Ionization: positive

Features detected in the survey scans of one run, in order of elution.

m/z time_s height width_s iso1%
530.051 253 5.2e1 3 -
462.016 253 4.3e1 2 -
622.109 253 4.2e1 2 -
700.089 253 3.9e1 3 -
653.077 253 3.6e1 3 -
973.216 253 3.5e1 2 -
598.009 253 2.8e1 4 -
501.043 253 4.4e1 4 -
487.028 253 2.8e1 5 -
141.986 254 3.0e1 3 -
587.071 255 3.0e1 3 -
281.048 255 2.8e1 8 -
450.094 255 3.9e1 3 -
251.088 256 8.0e1 3 -
313.900 256 2.3e1 5 -
443.293 257 9.9e1 3 41
149.932 257 7.0e1 26 -
109.968 257 2.2e1 12 -
147.932 257 7.8e1 10 -
116.971 258 2.6e1 9 -
182.960 258 7.0e1 66 -
135.969 258 2.4e1 12 -
339.104 259 4.1e1 5 -
383.833 259 2.5e1 4 -
187.982 259 2.4e1 4 -
510.170 259 9.0e1 3 -
130.966 260 4.7e1 19 -
565.155 260 2.6e1 3 -
119.958 261 3.3e1 36 -
149.986 261 2.3e1 10 -
178.990 261 5.1e1 12 -
116.966 261 3.3e1 4 -
124.959 261 2.3e1 6 -
140.990 262 9.2e1 6 -
139.987 262 7.6e1 18 -
153.958 262 2.6e1 11 -
108.962 263 3.0e1 27 -
156.990 264 2.8e1 4 -
333.087 264 8.0e1 3 -
147.935 264 7.5e1 6 -
